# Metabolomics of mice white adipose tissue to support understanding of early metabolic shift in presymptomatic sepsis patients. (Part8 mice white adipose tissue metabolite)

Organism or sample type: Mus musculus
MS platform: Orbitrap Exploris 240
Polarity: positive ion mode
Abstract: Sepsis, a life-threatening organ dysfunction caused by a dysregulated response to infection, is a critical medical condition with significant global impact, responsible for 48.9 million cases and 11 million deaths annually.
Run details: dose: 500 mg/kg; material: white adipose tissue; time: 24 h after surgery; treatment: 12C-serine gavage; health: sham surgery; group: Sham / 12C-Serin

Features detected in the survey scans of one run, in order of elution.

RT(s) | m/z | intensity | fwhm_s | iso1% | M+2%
885 | 175.036 | 5.4e4 | 6 | - | -
886 | 168.102 | 6.8e4 | 16 | - | -
886 | 200.165 | 5.9e4 | 8 | - | -
887 | 422.311 | 6.9e4 | 9 | - | -
887 | 158.962 | 6.7e4 | 25 | - | -
887 | 615.455 | 6.4e4 | 3 | - | -
887 | 154.123 | 5.8e4 | 11 | - | -
887 | 129.048 | 5.6e4 | 6 | - | -
888 | 97.101 | 7.0e4 | 15 | - | -
888 | 155.047 | 6.1e4 | 11 | - | -
888 | 152.969 | 6.1e4 | 5 | - | -
889 | 521.829 | 8.3e4 | 31 | - | -
889 | 114.055 | 6.0e4 | 7 | - | -
889 | 163.112 | 5.3e4 | 7 | - | -
889 | 253.946 | 6.7e4 | 3 | - | -
889 | 528.768 | 6.5e4 | 20 | - | -
889 | 196.126 | 6.2e4 | 5 | - | -
889 | 225.111 | 5.4e4 | 3 | - | -
889 | 93.070 | 5.4e4 | 6 | - | -
890 | 103.050 | 7.0e4 | 20 | - | -
890 | 216.086 | 5.8e4 | 9 | - | -
891 | 412.378 | 2.7e5 | 8 | 36 | -
891 | 279.232 | 6.4e4 | 14 | - | -
891 | 529.333 | 6.2e4 | 11 | - | -
891 | 218.211 | 5.6e4 | 4 | - | -
892 | 142.123 | 8.0e4 | 5 | - | -
892 | 268.227 | 7.1e4 | 8 | - | -
892 | 361.222 | 7.1e4 | 22 | - | -
892 | 503.799 | 7.0e4 | 20 | - | -
892 | 174.992 | 5.6e4 | 5 | - | -
892 | 237.221 | 5.5e4 | 12 | - | -
893 | 579.361 | 8.8e4 | 20 | - | -
893 | 700.261 | 6.0e4 | 13 | - | -
893 | 135.102 | 7.1e4 | 7 | - | -
893 | 533.340 | 6.3e4 | 7 | - | -
893 | 284.267 | 5.8e4 | 4 | - | -
894 | 305.245 | 7.4e4 | 3 | - | -
894 | 684.203 | 6.4e4 | 10 | - | -
894 | 609.881 | 6.3e4 | 3 | - | -
894 | 380.337 | 6.2e4 | 3 | - | -
894 | 135.080 | 5.2e4 | 8 | - | -
895 | 362.298 | 8.9e4 | 5 | - | -
895 | 242.211 | 6.8e4 | 7 | - | -
895 | 701.410 | 6.0e4 | 5 | - | -
895 | 719.702 | 5.4e4 | 4 | - | -
896 | 522.753 | 6.7e4 | 11 | - | -
